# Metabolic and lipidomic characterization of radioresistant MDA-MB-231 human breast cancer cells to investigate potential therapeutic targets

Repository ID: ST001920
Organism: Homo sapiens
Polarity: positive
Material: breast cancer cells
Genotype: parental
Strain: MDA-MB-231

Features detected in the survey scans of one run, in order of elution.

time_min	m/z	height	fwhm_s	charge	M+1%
0.85	706.7	1.8e4	1	-	-
0.85	508.6	2.9e4	5	-	-
0.85	796.3	2.0e4	5	-	-
0.85	596.9	1.9e4	2	-	-
0.85	719.8	1.9e4	2	-	-
0.85	1071.9	2.2e4	8	-	-
0.85	830.9	2.0e4	4	-	-
0.85	1034.5	1.8e4	1	-	-
0.86	609.8	3.0e4	6	-	-
0.86	579.0	2.9e4	2	-	-
0.86	833.2	2.7e4	8	-	-
0.86	808.5	2.4e4	8	-	-
0.86	986.2	2.2e4	4	1	63
0.86	1046.1	2.0e4	1	-	-
0.86	797.5	1.8e4	5	-	-
0.86	532.2	3.3e4	7	1	49
0.86	595.9	2.4e4	8	-	-
0.86	834.5	2.4e4	1	-	-
0.86	986.3	2.2e4	6	-	-
0.86	626.3	2.1e4	5	-	-
0.86	614.7	1.9e4	6	-	-
0.86	1019.7	1.8e4	1	-	-
0.86	777.6	1.8e4	1	-	-
0.86	1040.4	1.7e4	3	-	-
0.86	810.6	2.6e4	6	-	-
0.86	833.6	2.2e4	3	-	-
0.86	606.8	2.1e4	11	-	-
0.86	607.6	1.9e4	3	-	-
0.86	731.9	1.9e4	2	-	-
0.86	791.0	1.8e4	9	-	-
0.86	577.2	1.7e4	3	-	-
0.86	1056.0	1.7e4	8	-	-
0.86	624.6	2.3e4	3	-	-
0.86	1035.6	2.2e4	7	-	-
0.86	793.3	2.2e4	15	-	-
0.86	792.8	2.0e4	10	-	-
0.86	772.9	1.9e4	6	-	-
0.86	580.8	1.8e4	6	-	-
0.86	805.4	3.0e4	4	-	-
0.86	776.9	2.1e4	4	-	-
0.86	577.7	2.0e4	5	-	-
0.86	1168.1	1.9e4	5	1	102
0.86	778.9	1.8e4	1	-	-
0.87	817.4	2.6e4	5	-	-
0.87	1037.5	2.6e4	4	-	-
0.87	762.8	2.2e4	1	-	-
0.87	585.4	2.0e4	2	-	-
0.87	836.7	1.9e4	1	-	-
0.87	843.1	1.9e4	2	-	-
0.87	777.0	1.9e4	7	-	-
0.87	1036.0	1.9e4	2	-	-
0.87	1044.0	1.8e4	1	-	-
0.87	642.9	1.8e4	4	-	-
0.87	811.5	1.8e4	7	-	-
0.87	1033.4	1.8e4	4	-	-
0.87	746.5	3.3e4	3	-	-
0.87	759.4	2.9e4	13	-	-
0.87	1168.3	2.2e4	12	1	77
0.87	794.4	2.0e4	10	-	-
0.87	564.4	1.8e4	3	-	-
0.87	642.0	1.8e4	3	-	-
0.87	1043.6	1.8e4	1	-	-
0.87	532.5	1.7e4	1	-	-
0.87	822.6	3.0e4	2	-	-
0.87	814.5	2.2e4	3	-	-
0.87	718.4	2.2e4	5	-	-
0.87	1072.6	1.8e4	3	-	-
0.87	597.1	1.8e4	2	-	-
0.87	782.6	3.4e4	3	1	73
0.87	627.2	2.8e4	2	-	-
0.87	775.3	2.7e4	3	-	-
0.87	796.4	2.2e4	4	-	-
0.87	1033.7	2.1e4	3	-	-
0.87	522.7	2.0e4	6	-	-
0.87	943.8	1.9e4	1	-	-
0.87	685.3	1.9e4	2	-	-
0.87	1039.1	1.7e4	1	-	-
0.87	752.2	1.7e4	1	-	-
0.87	774.5	2.3e4	6	-	-
0.87	585.2	2.1e4	9	-	-
0.87	796.9	2.1e4	1	-	-
0.87	628.0	2.0e4	4	-	-
0.87	600.9	2.0e4	2	-	-
0.87	485.2	1.8e4	1	-	-
0.88	896.0	3.2e4	8	-	-
0.88	576.7	2.5e4	5	-	-
0.88	643.2	2.2e4	6	1	61
0.88	748.4	1.9e4	7	-	-
0.88	719.8	1.9e4	1	-	-
0.88	640.9	1.9e4	11	-	-
0.88	794.4	1.9e4	6	-	-
0.88	640.0	1.7e4	6	-	-
0.88	693.2	1.7e4	1	-	-
0.88	624.2	1.7e4	1	-	-
0.88	762.4	2.9e4	10	1	54
0.88	830.5	2.0e4	6	-	-
0.88	1032.8	1.8e4	9	-	-
0.88	565.1	1.8e4	4	-	-
0.88	703.2	1.7e4	3	-	-
0.88	824.3	2.1e4	4	-	-
